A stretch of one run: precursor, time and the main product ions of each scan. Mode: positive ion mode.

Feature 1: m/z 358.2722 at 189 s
M/Z  I
256.971  100
85.030  70
98.977  22
145.056  10
60.088  7
95.087  7
154.936  7
214.965  7
274.983  7
281.189  7
341.111  7
51.026  3
75.988  3
103.042  3
105.076  3
130.062  3
137.140  3
151.147  3
155.144  3
166.974  3
167.790  3
194.936  3
253.961  3
256.199  3
267.016  3
270.774  3
298.264  3
299.197  3
302.713  3
238.992  3
240.113  3
241.141  3
243.210  3
243.875  3
245.183  3
246.112  3

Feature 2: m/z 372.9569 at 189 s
M/Z  I
256.973  100
214.963  80
123.054  60
270.913  40
272.001  40
312.938  40
338.006  40
55.056  20
85.031  20
96.925  20
98.984  20
131.070  20
136.060  20
137.065  20
187.996  20
209.017  20
232.922  20
272.939  20
277.794  20
279.006  20
281.187  20
324.334  20
356.127  20
358.268  20
362.173  20
230.165  17
230.891  17
231.939  17
233.224  17
244.272  17
250.168  17
252.201  17
252.920  17
253.043  17
274.035  17
275.785  17

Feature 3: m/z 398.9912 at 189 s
M/Z  I
256.980  100
47.976  20
71.086  20
97.103  20
101.064  20
111.043  20
129.064  20
135.057  20
149.030  20
180.991  20
215.182  20
231.038  20
236.935  20
268.886  20
274.979  20
293.779  20
312.920  20
340.924  20
357.970  20
269.841  17
275.144  17
278.120  17
279.326  17
301.260  17
302.358  17
304.780  17
305.052  17
307.359  17
308.346  17
310.157  17
310.722  17
311.178  17
311.726  17
314.780  17
314.935  17
315.147  17

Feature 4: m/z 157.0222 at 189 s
M/Z  I
98.980  100
74.933  77
54.989  19
71.955  19
130.070  19
56.964  9
68.053  5
87.040  5
97.033  5
112.056  5
120.869  5
128.052  5
43.042  4
45.912  4
47.043  4
49.051  4
51.896  4
58.081  4
59.048  4
59.930  4
60.089  4
64.067  4
66.036  4
113.010  4
113.902  4
114.963  4
115.966  4
116.982  4
118.959  4
121.145  4
123.966  4
125.007  4
131.908  4
133.170  4
135.951  4
137.104  4

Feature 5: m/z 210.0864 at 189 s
M/Z  I
106.088  100
88.081  75
59.049  55
70.069  55
118.088  42
152.072  42
74.935  28
98.980  28
123.013  28
130.067  28
150.059  28
42.033  14
54.987  14
74.060  14
83.048  14
92.061  14
96.014  14
100.076  14
115.954  14
119.063  14
120.045  14
127.875  14
150.947  14
151.127  14
153.188  14
164.108  14
166.049  14
176.077  14
206.116  14
153.933  12
154.130  12
158.067  12
159.145  12
159.832  12
160.816  12
165.080  12

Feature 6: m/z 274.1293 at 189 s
M/Z  I
98.980  100
85.032  35
113.099  14
173.080  14
274.131  14
46.021  7
81.073  7
82.029  7
88.073  7
112.926  7
116.958  7
130.030  7
137.121  7
155.057  7
157.074  7
172.908  7
175.118  7
184.158  7
228.941  7
232.916  7
260.711  7
171.061  6
171.847  6
172.098  6
177.151  6
181.805  6
182.118  6
183.082  6
190.919  6
191.994  6
192.950  6
196.001  6
197.796  6
200.985  6
203.126  6
206.818  6

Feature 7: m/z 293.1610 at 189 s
M/Z  I
84.081  100
210.884  40
56.016  20
91.051  20
98.976  20
100.038  20
100.985  20
149.033  20
166.878  20
173.941  20
180.052  20
184.983  20
199.061  20
203.894  20
211.107  20
233.040  20
172.832  17
173.122  17
174.857  17
175.788  17
176.010  17
179.096  17
181.793  17
187.136  17
187.802  17
189.143  17
192.917  17
194.164  17
196.121  17
198.787  17
198.936  17
199.910  17
201.228  17
203.124  17
206.128  17
207.838  17

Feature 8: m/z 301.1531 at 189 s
M/Z  I
98.977  100
218.948  33
240.998  33
256.973  33
40.933  17
58.065  17
67.048  17
73.991  17
77.021  17
85.925  17
130.938  17
136.063  17
140.144  17
157.926  17
166.071  17
172.947  17
174.937  17
184.920  17
190.035  17
194.146  17
197.948  17
198.972  17
219.789  17
221.018  17
223.904  17
224.807  17
236.924  17
241.991  17
285.701  17
298.359  17
58.903  14
59.067  14
60.939  14
62.884  14
67.968  14
223.127  14

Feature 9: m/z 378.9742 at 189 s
M/Z  I
256.969  100
98.977  40
111.055  40
214.955  40
165.107  20
213.881  20
222.793  20
252.822  20
273.127  20
274.986  20
300.027  20
318.998  20
319.986  20
247.921  17
248.973  17
250.757  17
255.776  17
256.030  17
257.277  17
257.972  17
258.984  17
259.740  17
259.947  17
260.967  17
262.092  17
263.995  17
266.862  17
267.958  17
268.117  17
269.068  17
270.206  17
272.725  17
276.000  17
276.930  17
278.807  17
278.948  17

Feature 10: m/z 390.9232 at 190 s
M/Z  I
149.025  100
71.089  14
256.982  14
57.073  7
85.883  7
138.973  7
167.030  7
196.949  7
232.920  7
257.934  7
264.992  7
271.219  7
289.897  7
327.951  7
331.010  7
337.420  7
366.984  7
267.002  6
267.108  6
267.291  6
269.802  6
270.872  6
270.987  6
290.992  6
294.343  6
294.722  6
295.062  6
296.220  6
297.782  6
301.121  6
302.840  6
304.905  6
305.161  6
306.744  6
308.743  6
308.985  6

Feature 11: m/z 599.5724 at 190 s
M/Z  I
50.985  100
142.044  100
261.183  100
364.990  100
399.735  100
401.902  100
445.336  100
481.356  100
481.559  100
510.830  100
514.833  100
526.757  100
548.524  100
393.876  86
394.993  86
396.178  86
397.239  86
407.244  86
410.743  86
411.838  86
414.792  86
416.893  86
419.427  86
453.452  86
459.384  86
462.556  86
462.912  86
464.180  86
468.660  86
469.211  86
470.926  86
472.260  86
473.730  86
474.376  86
474.991  86
476.475  86

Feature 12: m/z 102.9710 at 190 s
M/Z  I
58.980  100
43.958  50
54.988  50
71.956  50
72.082  50
41.038  25
42.042  25
43.034  25
55.961  25
56.970  25
60.960  25
44.906  21
48.060  21
52.910  21
57.901  21
60.061  21
61.952  21
65.070  21
65.923  21
66.926  21
67.964  21
70.877  21
73.050  21
75.945  21
84.944  21
86.897  21
88.976  21
91.999  21
97.079  21
98.980  21

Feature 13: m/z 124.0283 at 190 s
M/Z  I
42.035  100
83.000  9
111.005  8
79.042  2
101.010  2
63.075  2
80.053  2
81.054  2

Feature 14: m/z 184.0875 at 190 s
M/Z  I
83.000  100
111.008  45
101.953  33
101.009  30
43.058  5
60.951  5
113.002  5
124.029  5
70.062  3
71.955  3
84.001  3
84.996  3
94.890  3
96.019  3
98.984  3
106.964  3
107.075  3
110.072  3
125.006  3
139.015  3
177.085  3
45.966  2
46.066  2
48.964  2
126.059  2
128.014  2
128.947  2
129.854  2
131.844  2
132.071  2
133.075  2
134.106  2
140.127  2
142.973  2
143.863  2
148.050  2

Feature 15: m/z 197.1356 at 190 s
M/Z  I
97.078  100
197.136  60
56.968  40
111.009  40
115.058  40
162.091  40
68.049  20
70.958  20
72.944  20
82.070  20
83.001  20
92.980  20
101.012  20
113.005  20
114.957  20
121.036  20
126.070  20
136.137  20
139.966  20
141.089  20
142.971  20
152.040  20
168.078  20
169.076  20
132.168  17
132.969  17
135.058  17
137.112  17
137.988  17
139.093  17
141.972  17
142.077  17
142.859  17
145.944  17
147.111  17
149.815  17

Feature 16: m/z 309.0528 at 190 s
M/Z  I
59.062  100
98.977  72
136.068  29
183.008  29
227.012  29
42.030  14
64.060  14
142.003  14
164.144  14
170.076  14
190.886  14
201.015  14
207.203  14
215.918  14
218.167  14
237.951  14
253.153  14
256.980  14
265.010  14
274.066  14
291.092  14
203.842  12
206.843  12
210.248  12
214.187  12
219.123  12
219.833  12
222.020  12
223.228  12
223.986  12
225.054  12
225.769  12
229.737  12
231.077  12
232.243  12
233.263  12

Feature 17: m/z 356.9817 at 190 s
M/Z  I
59.059  100
84.082  100
145.086  100
214.959  100
256.973  100
40.968  50
51.975  50
98.977  50
112.895  50
117.057  50
127.041  50
129.019  50
140.888  50
154.945  50
180.156  50
197.930  50
216.890  50
219.139  50
227.015  50
231.233  50
257.988  50
274.944  50
292.329  50
314.967  50
315.951  50
317.154  50
57.927  43
258.876  43
260.101  43
264.224  43
264.944  43
266.142  43
266.288  43
267.209  43
269.084  43
270.088  43

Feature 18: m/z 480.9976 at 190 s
M/Z  I
376.280  100
256.973  75
92.114  50
50.073  25
109.016  25
118.910  25
126.985  25
138.075  25
142.949  25
177.027  25
180.983  25
208.940  25
211.804  25
214.906  25
222.980  25
250.255  25
274.969  25
280.958  25
292.096  25
338.996  25
340.271  25
350.656  25
358.910  25
364.743  25
375.043  25
379.246  25
398.986  25
413.948  25
443.017  25
350.122  21
352.137  21
352.775  21
353.081  21
355.089  21
356.080  21
361.029  21

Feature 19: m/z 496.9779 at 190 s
M/Z  I
256.973  100
338.986  70
414.984  52
256.192  35
356.289  35
104.104  17
159.088  17
180.981  17
209.824  17
291.959  17
294.235  17
340.896  17
362.307  17
382.109  17
412.928  17
436.927  17
437.412  17
452.877  17
460.756  17
463.064  17
475.301  17
479.351  17
481.340  17
332.207  15
336.262  15
336.782  15
340.175  15
371.202  15
372.967  15
376.285  15
376.934  15
377.903  15
378.836  15
379.074  15
381.109  15
381.227  15

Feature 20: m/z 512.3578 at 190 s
M/Z  I
338.981  100
184.080  67
512.365  67
46.023  33
50.914  33
57.072  33
93.990  33
104.110  33
133.089  33
222.170  33
248.207  33
275.755  33
280.203  33
306.021  33
312.776  33
323.186  33
370.255  33
379.046  33
387.944  33
392.887  33
411.065  33
414.958  33
420.943  33
425.859  33
433.193  33
451.147  33
494.093  33
497.347  33
320.237  29
325.249  29
326.916  29
327.218  29
327.353  29
383.833  29
385.435  29
385.661  29

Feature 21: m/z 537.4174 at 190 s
M/Z  I
537.416  100
282.069  83
281.064  41
416.067  28
504.149  28
73.046  14
89.063  14
147.075  14
218.044  14
222.089  14
235.063  14
256.161  14
256.966  14
275.326  14
282.267  14
282.704  14
299.317  14
300.073  14
313.249  14
319.928  14
324.957  14
338.973  14
345.026  14
353.161  14
361.387  14
392.856  14
415.061  14
436.792  14
505.308  14
512.336  14
530.829  14
535.649  14
357.117  12
357.332  12
358.162  12
405.915  12

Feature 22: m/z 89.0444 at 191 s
M/Z  I
61.011  100
72.044  67
41.045  33
42.032  33
57.057  33
78.097  33
87.079  33
42.939  29
44.050  29
44.982  29
47.073  29
47.921  29
48.904  29
50.995  29
54.017  29
55.058  29
55.948  29
58.074  29
59.014  29
59.976  29
65.998  29
68.056  29
71.059  29
73.054  29
74.896  29
75.050  29
76.941  29
81.104  29
82.868  29
89.044  29

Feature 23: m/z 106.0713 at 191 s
M/Z  I
61.011  100
41.040  33
89.041  12
58.069  7
42.036  2
44.981  2
45.994  2
46.994  2
49.012  2
52.079  2
55.056  2
92.127  2
92.937  2
99.073  2
40.064  2
44.050  2
50.968  2
54.025  2
55.948  2
57.071  2
61.953  2
63.008  2
64.026  2
65.043  2
67.907  2
74.982  2
78.037  2
81.104  2
83.058  2
83.865  2
87.010  2
89.873  2
91.016  2
91.987  2
93.954  2
94.099  2

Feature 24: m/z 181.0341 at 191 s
M/Z  I
98.978  100
54.987  8
71.954  4

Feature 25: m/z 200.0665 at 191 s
M/Z  I
98.978  100
54.988  8
71.954  4
76.929  2
56.968  1
116.990  1

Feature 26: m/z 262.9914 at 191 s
M/Z  I
98.978  100
101.010  18
104.998  18
232.090  18
245.092  18
86.989  12
143.060  12
233.100  12
94.984  6
100.072  6
115.023  6
130.067  6
148.064  6
149.088  6
150.066  6
160.015  6
165.962  6
168.160  6
178.070  6
199.102  6
201.102  6
170.002  5
173.087  5
173.965  5
174.118  5
175.818  5
176.058  5
176.217  5
177.154  5
182.966  5
183.084  5
184.091  5
187.819  5
188.110  5
191.059  5
192.168  5

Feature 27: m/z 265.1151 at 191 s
M/Z  I
136.066  100
82.031  11
178.080  8
177.072  5
112.042  4
148.069  4
217.095  3
119.037  2
223.990  2
74.061  2
120.085  2
196.976  2
229.092  2
230.076  2
70.029  1
84.046  1
122.077  1
174.089  1
190.075  1
202.076  1
218.081  1
247.098  1

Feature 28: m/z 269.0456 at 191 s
M/Z  I
136.064  100
137.068  79
178.078  4
57.034  3
82.029  3
98.975  3
133.049  3
217.095  3
44.039  1
55.058  1
56.020  1
58.037  1
67.042  1
72.067  1
73.037  1
78.018  1
101.061  1
116.049  1
119.037  1
120.037  1
123.055  1
127.014  1
134.054  1
139.054  1
148.074  1
150.032  1
158.046  1
172.874  1
174.074  1
177.066  1
191.051  1
223.110  1
223.990  1
226.060  1
228.913  1
229.088  1

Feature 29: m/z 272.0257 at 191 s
M/Z  I
136.066  100
137.071  21
75.032  7
82.068  7
83.067  7
98.978  7
117.076  7
119.092  7
123.126  7
124.041  7
138.975  7
172.948  7
181.994  7
227.186  7
254.102  7
170.868  6
171.793  6
172.162  6
176.051  6
178.990  6
179.977  6
182.807  6
182.989  6
187.009  6
189.821  6
191.090  6
194.854  6
195.115  6
196.019  6
197.928  6
198.043  6
203.172  6
203.954  6
204.095  6
205.978  6
208.079  6

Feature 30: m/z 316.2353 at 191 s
M/Z  I
72.086  100
123.118  50
171.153  50
214.965  50
55.058  25
74.093  25
79.911  25
85.069  25
98.991  25
99.129  25
120.997  25
172.945  25
196.949  25
198.961  25
206.792  25
215.216  25
217.157  25
221.141  25
256.100  25
256.966  25
266.192  25
273.029  25
203.124  21
203.782  21
203.948  21
204.049  21
204.880  21
212.188  21
213.973  21
215.970  21
216.852  21
218.154  21
219.816  21
228.076  21
229.069  21
229.812  21

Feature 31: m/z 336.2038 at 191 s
M/Z  I
86.101  100
234.921  100
89.061  67
98.980  33
106.027  33
120.082  33
143.126  33
157.051  33
160.915  33
190.919  33
191.988  33
223.112  33
235.029  33
241.052  33
286.293  33
303.878  33
305.354  33
322.375  33
204.030  29
206.974  29
208.018  29
208.753  29
211.855  29
216.011  29
216.275  29
217.157  29
218.898  29
222.254  29
228.945  29
229.192  29
232.907  29
234.768  29
235.967  29
236.920  29
243.129  29
246.176  29

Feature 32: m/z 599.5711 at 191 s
M/Z  I
599.577  100
123.914  12
157.894  12
170.079  12
214.955  12
249.179  12
256.872  12
263.876  12
276.811  12
325.281  12
339.312  12
342.207  12
454.964  12
487.439  12
506.199  12
553.749  12
578.807  12
396.337  10
431.529  10
437.009  10
438.826  10
439.006  10
440.783  10
444.088  10
446.758  10
449.700  10
450.663  10
451.395  10
451.908  10
452.703  10
454.227  10
455.527  10
455.686  10
456.101  10
457.542  10
460.436  10

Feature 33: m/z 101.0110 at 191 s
M/Z  I
57.058  100
59.065  50
89.981  50
97.991  50
40.907  43
42.032  43
43.031  43
50.046  43
50.928  43
51.911  43
52.929  43
54.962  43
56.051  43
58.033  43
65.098  43
71.060  43
72.030  43
72.895  43
73.945  43
83.064  43
84.022  43
89.021  43
91.087  43
94.044  43
99.055  43

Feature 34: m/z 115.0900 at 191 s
M/Z  I
70.066  100
55.056  7
72.085  7
97.080  7
42.036  3
43.056  3
56.968  3
41.038  3
44.052  3
45.921  3
47.003  3
48.021  3
49.940  3
56.051  3
57.991  3
63.928  3
67.948  3
71.040  3
77.912  3
80.879  3
82.904  3
85.908  3
89.056  3
91.035  3
92.963  3
96.905  3
98.066  3
102.876  3
104.066  3
104.896  3
105.936  3
109.069  3
111.019  3

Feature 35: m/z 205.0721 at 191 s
M/Z  I
85.013  100
102.040  36
116.022  17
56.051  11
63.926  11
156.096  11
44.053  6
57.986  6
58.995  6
65.959  6
70.066  6
75.028  6
79.042  6
86.994  6
97.054  6
99.066  6
115.845  6
149.045  6
150.950  6
162.125  6
180.955  6
182.121  6
190.089  6
145.834  5
146.061  5
146.874  5
147.056  5
148.860  5
151.966  5
153.170  5
156.989  5
158.842  5
160.075  5
160.949  5
161.079  5
162.023  5

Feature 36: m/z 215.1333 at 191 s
M/Z  I
98.978  100
154.936  46
74.933  16
112.921  16
54.990  5
56.972  5
71.956  5
72.932  5
85.015  5
95.084  5
102.057  5
106.068  5
114.913  5
116.051  5
128.033  5
129.135  5
130.932  5
142.946  5
172.954  5
180.062  5
180.222  5
196.937  5
215.134  5
143.996  5
145.127  5
145.876  5
148.127  5
150.930  5
154.090  5
155.069  5
155.929  5
157.950  5
161.074  5
163.849  5
164.944  5
166.049  5

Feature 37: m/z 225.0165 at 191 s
M/Z  I
83.000  100
101.012  94
111.008  38
124.027  38
72.085  30
96.079  30
101.950  30
207.154  15
43.052  8
67.988  8
70.073  8
84.995  8
97.029  8
105.043  8
114.019  8
130.887  8
139.126  8
150.982  8
162.039  8
167.072  8
169.062  8
180.162  8
154.061  6
155.067  6
156.070  6
158.051  6
159.817  6
161.071  6
162.809  6
163.021  6
163.125  6
164.184  6
165.074  6
166.827  6
167.216  6
170.055  6

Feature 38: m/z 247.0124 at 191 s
M/Z  I
136.063  100
111.009  31
40.941  10
82.980  10
89.981  10
91.051  10
95.972  10
98.981  10
104.954  10
117.057  10
125.841  10
144.067  10
145.108  10
148.060  10
159.008  10
179.960  10
186.872  10
188.079  10
236.894  10
146.073  9
147.072  9
151.848  9
152.080  9
155.142  9
158.831  9
160.056  9
161.948  9
162.080  9
164.885  9
168.093  9
170.863  9
172.000  9
172.208  9
172.958  9
174.898  9
175.071  9

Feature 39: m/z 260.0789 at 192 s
M/Z  I
98.977  100
58.997  4
112.023  4
123.055  4
136.925  4
140.002  4
157.045  4
71.953  2
81.995  2
86.063  2
100.951  2
102.034  2
113.033  2
116.988  2
136.064  2
143.059  2
154.943  2
158.994  2
210.209  2
167.141  2
169.204  2
170.969  2
174.971  2
175.225  2
176.099  2
176.937  2
177.952  2
179.086  2
180.171  2
182.943  2
183.075  2
186.894  2
187.038  2
188.974  2
189.847  2
190.934  2

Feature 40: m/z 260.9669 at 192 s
M/Z  I
98.980  100
102.970  49
72.080  12
76.003  12
86.991  12
99.983  12
101.984  12
130.031  12
131.043  12
136.068  12
141.010  12
158.021  12
203.062  12
215.066  12
218.952  12
181.046  11
183.033  11
185.103  11
185.913  11
188.035  11
189.123  11
189.771  11
191.887  11
194.183  11
198.217  11
198.993  11
199.142  11
201.072  11
206.875  11
207.160  11
208.075  11
209.005  11
210.038  11
212.108  11
216.890  11
228.920  11

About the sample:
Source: Homo sapiens
Mass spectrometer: ABI Sciex 6600 TripleTOF
Material: breast cancer cells
Strain: MCF-7
Genotype: YEATS8 knockdown
Run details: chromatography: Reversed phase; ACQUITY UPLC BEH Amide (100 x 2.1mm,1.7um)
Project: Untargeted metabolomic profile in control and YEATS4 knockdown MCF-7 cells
